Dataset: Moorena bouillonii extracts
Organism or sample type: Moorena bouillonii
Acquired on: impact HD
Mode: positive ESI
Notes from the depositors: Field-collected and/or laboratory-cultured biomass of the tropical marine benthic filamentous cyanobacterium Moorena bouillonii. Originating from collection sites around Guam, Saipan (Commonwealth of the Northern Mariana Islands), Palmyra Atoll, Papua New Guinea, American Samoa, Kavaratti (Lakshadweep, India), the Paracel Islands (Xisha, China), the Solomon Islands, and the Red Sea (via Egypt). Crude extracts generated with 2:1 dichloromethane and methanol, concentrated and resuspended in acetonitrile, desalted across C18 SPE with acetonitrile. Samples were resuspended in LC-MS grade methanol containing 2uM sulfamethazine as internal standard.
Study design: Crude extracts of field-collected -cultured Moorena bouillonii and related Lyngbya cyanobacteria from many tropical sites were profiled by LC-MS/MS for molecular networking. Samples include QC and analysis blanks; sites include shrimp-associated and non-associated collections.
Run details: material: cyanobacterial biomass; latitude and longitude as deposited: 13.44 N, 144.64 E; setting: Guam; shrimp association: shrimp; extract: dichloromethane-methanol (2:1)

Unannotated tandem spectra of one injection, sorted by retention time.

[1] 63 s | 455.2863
168.0810 [999]
185.1093 [222]
136.0507 [221]
321.2066 [180]
169.0839 [121]
79.0217 [107]
95.0192 [87]
91.0239 [66]
153.0797 [53]
105.0422 [51]
135.0566 [44]
107.0575 [33]
322.2098 [31]
186.1136 [30]
137.0548 [27]
109.0729 [24]
150.0687 [22]
93.0396 [20]

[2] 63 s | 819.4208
405.2324 [999]
220.0799 [864]
610.3113 [745]
150.0686 [732]
192.0832 [589]
433.2273 [480]
334.1561 [370]
377.2362 [351]
406.2342 [247]
611.3156 [244]
387.1837 [223]
221.0821 [132]
434.2291 [121]
210.0947 [119]
164.0856 [106]
335.1624 [90]
151.0718 [89]
378.2383 [87]

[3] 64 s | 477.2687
477.2686 [999]
343.1905 [108]
321.1575 [66]
353.1851 [45]
475.2547 [29]
344.1939 [25]
448.2614 [25]
327.1588 [18]
168.0803 [15]
322.1604 [12]
341.1730 [11]
185.1096 [11]
136.0521 [10]
360.2454 [10]
449.2685 [8]
345.1966 [8]
437.2337 [7]
354.1897 [6]

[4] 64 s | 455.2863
168.0810 [999]
136.0509 [220]
185.1091 [204]
321.2070 [182]
79.0216 [116]
169.0845 [97]
91.0234 [89]
135.0557 [79]
95.0185 [68]
153.0802 [52]
105.0411 [52]
107.0571 [45]
137.0552 [44]
322.2070 [42]
186.1122 [37]

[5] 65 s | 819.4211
405.2329 [999]
220.0807 [801]
150.0685 [774]
610.3118 [733]
192.0829 [659]
334.1559 [459]
433.2284 [459]
377.2366 [336]
406.2357 [277]
611.3154 [260]
210.0949 [181]
387.1844 [165]
221.0826 [100]
434.2302 [92]
164.0847 [91]
335.1615 [88]
378.2407 [85]
151.0721 [72]

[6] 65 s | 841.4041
841.4014 [999]
518.2236 [98]
604.2983 [65]
519.2249 [26]
477.2667 [24]
605.3005 [24]
480.2857 [21]
427.2193 [15]
429.6852 [14]
260.0777 [11]
429.1761 [11]
409.1718 [10]
534.2189 [10]
520.2299 [9]
481.2932 [9]
257.1026 [8]
579.3560 [8]
437.1681 [7]

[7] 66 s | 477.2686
477.2687 [999]
343.1901 [127]
321.1573 [117]
353.1857 [72]
448.2641 [37]
475.2494 [33]
168.0793 [26]
344.1942 [23]
360.2440 [20]
185.1084 [20]
136.0512 [19]
322.1615 [19]
327.1580 [14]
341.1766 [11]
350.2603 [10]
323.2251 [9]
449.2643 [9]
342.1782 [7]

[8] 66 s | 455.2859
168.0809 [999]
136.0508 [272]
185.1098 [231]
321.2076 [185]
79.0222 [110]
169.0840 [100]
107.0569 [59]
95.0195 [53]
91.0231 [52]
153.0790 [50]
135.0558 [50]
105.0413 [37]
196.1131 [35]
322.2123 [29]
325.1892 [28]
100.0820 [24]
119.0338 [22]
109.0735 [20]

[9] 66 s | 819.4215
405.2328 [999]
610.3120 [789]
150.0678 [778]
220.0805 [770]
192.0833 [617]
433.2273 [452]
377.2366 [404]
611.3164 [315]
334.1552 [310]
406.2354 [265]
387.1845 [203]
434.2306 [149]
221.0836 [111]
210.0947 [106]
164.0853 [99]
193.0861 [97]
480.2924 [84]
335.1590 [83]

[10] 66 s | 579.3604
579.3604 [999]
420.2317 [711]
452.2576 [525]
421.2338 [201]
547.3331 [151]
453.2608 [145]
292.1767 [122]
548.3389 [62]
114.1007 [35]
422.2382 [32]
178.0270 [28]
454.2686 [26]
363.1100 [24]
293.1767 [22]
465.2827 [22]
497.2961 [21]
361.1984 [20]
549.3479 [19]

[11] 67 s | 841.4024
841.4025 [999]
518.2244 [159]
465.2686 [94]
604.2998 [80]
605.3011 [30]
427.2216 [30]
480.2929 [24]
519.2253 [24]
466.2780 [23]
400.2799 [15]
448.2855 [13]
440.2521 [12]
622.0256 [10]
477.2761 [9]
260.0742 [9]

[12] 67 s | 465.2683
465.2685 [999]
343.1902 [207]
329.1736 [100]
344.1962 [44]
330.1785 [19]
168.0829 [15]
463.2555 [13]
185.1082 [10]
136.0491 [8]
327.1627 [6]

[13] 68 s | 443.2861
168.0808 [999]
136.0512 [560]
185.1090 [511]
321.2076 [269]
307.1904 [239]
153.0797 [145]
169.0844 [114]
186.1125 [70]
322.2109 [61]
137.0545 [53]
308.1932 [47]
289.1815 [22]

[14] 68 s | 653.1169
196.0241 [999]
214.0361 [527]
174.0012 [483]
216.0154 [167]
178.0112 [131]
404.0832 [108]
197.0271 [82]
653.1111 [67]
362.0747 [62]
127.9910 [57]
215.0375 [45]
440.0642 [39]
207.0154 [38]
150.0148 [36]
170.0430 [35]
617.1358 [33]
198.0197 [32]
400.0505 [30]

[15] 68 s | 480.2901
321.1572 [999]
353.1855 [818]
168.0806 [689]
480.2883 [537]
477.2700 [438]
448.2626 [433]
345.2058 [407]
185.1097 [390]
136.0512 [375]
478.2719 [304]
323.2244 [286]
341.2337 [196]
478.3073 [173]
360.2449 [150]
354.1899 [145]
322.1646 [136]
153.0797 [131]
449.2630 [108]

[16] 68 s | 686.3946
278.1261 [999]
164.0858 [712]
276.1109 [594]
405.2315 [513]
250.1299 [497]
150.0683 [433]
279.1298 [204]
532.3334 [177]
403.2159 [160]
260.1143 [136]
406.2335 [127]
99.0146 [121]
277.1141 [120]
165.0900 [98]
251.1313 [97]
248.1142 [77]
264.1104 [71]
292.1073 [69]

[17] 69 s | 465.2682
465.2679 [999]
343.1906 [187]
329.1737 [127]
344.1927 [42]
330.1756 [29]
463.2537 [13]
345.1960 [8]
168.0809 [7]
185.1104 [6]

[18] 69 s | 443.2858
168.0809 [999]
136.0512 [587]
185.1090 [489]
307.1907 [241]
321.2071 [198]
153.0798 [135]
169.0842 [115]
186.1124 [59]
308.1939 [56]
137.0544 [44]
322.2106 [39]
289.1789 [27]
108.0524 [21]

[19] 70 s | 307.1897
168.0808 [999]
136.0510 [768]
185.1070 [118]
153.0804 [87]
137.0571 [61]
169.0801 [61]
95.0556 [58]
119.0249 [46]
140.0832 [46]
105.0419 [44]
93.0394 [42]
131.0624 [42]
108.0529 [42]
109.0707 [34]
108.0154 [30]
119.0581 [29]
221.0957 [28]
113.0167 [27]

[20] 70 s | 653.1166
196.0240 [999]
214.0361 [576]
174.0017 [408]
216.0163 [219]
171.9860 [125]
178.0113 [90]
404.0873 [88]
197.0271 [80]
215.0396 [72]
127.9906 [48]
653.1125 [46]
362.0774 [45]
198.0207 [35]
171.0361 [35]
442.0644 [35]
364.0739 [34]
617.1395 [34]
175.0021 [33]

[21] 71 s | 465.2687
465.2684 [999]
343.1908 [172]
329.1742 [123]
344.1928 [38]
330.1763 [21]
463.2539 [10]
168.0795 [10]
345.1951 [5]

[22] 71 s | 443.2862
168.0808 [999]
136.0512 [589]
185.1090 [512]
307.1909 [228]
321.2076 [214]
153.0797 [136]
169.0840 [103]
186.1125 [64]
137.0553 [63]
308.1945 [53]
322.2104 [45]
108.0531 [26]
289.1797 [25]
275.1608 [21]
95.0556 [20]

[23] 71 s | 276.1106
150.0691 [999]
99.0147 [878]
151.0699 [114]
135.0438 [64]
100.0187 [59]
117.0396 [49]
145.0780 [44]
119.0210 [43]
109.0373 [40]
103.0282 [37]
105.0406 [36]

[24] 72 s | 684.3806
276.1105 [999]
150.0684 [698]
99.0146 [211]
403.2159 [208]
277.1133 [173]
248.1132 [149]
151.0721 [76]
404.2186 [50]
278.1227 [49]
224.1487 [39]
164.0856 [31]
530.3184 [29]
405.2286 [23]

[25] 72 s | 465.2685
465.2680 [999]
343.1905 [184]
329.1735 [136]
344.1935 [42]
330.1774 [31]
463.2520 [10]
168.0802 [7]
331.1789 [6]

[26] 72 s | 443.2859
168.0809 [999]
136.0511 [535]
185.1093 [474]
307.1905 [254]
321.2072 [217]
153.0795 [138]
169.0842 [110]
186.1119 [61]
308.1942 [52]
137.0553 [44]
322.2107 [40]
289.1783 [27]
275.1627 [22]

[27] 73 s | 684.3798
276.1106 [999]
150.0683 [707]
99.0147 [236]
403.2162 [229]
277.1140 [186]
248.1141 [157]
151.0718 [80]
404.2196 [57]
224.1488 [38]
530.3206 [36]
164.0861 [30]
249.1162 [29]
278.1192 [24]

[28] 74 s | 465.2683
465.2679 [999]
343.1907 [176]
329.1736 [151]
330.1774 [39]
344.1940 [34]
168.0804 [18]
463.2559 [16]
185.1105 [9]
341.1717 [7]

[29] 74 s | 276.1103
150.0683 [999]
99.0147 [754]
151.0718 [118]
91.0243 [58]
164.0872 [55]
121.0393 [47]
274.2629 [44]
121.0760 [40]
135.0385 [38]
134.0373 [37]
107.0569 [34]
105.0409 [31]
119.0207 [30]
100.0182 [27]
147.0941 [27]
118.9940 [26]

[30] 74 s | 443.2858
168.0808 [999]
136.0510 [569]
185.1094 [467]
307.1905 [265]
321.2066 [152]
169.0848 [99]
153.0796 [96]
441.2690 [61]
137.0542 [53]
186.1115 [50]
308.1964 [48]
322.2100 [35]
289.1800 [31]
108.0516 [22]
95.0560 [21]
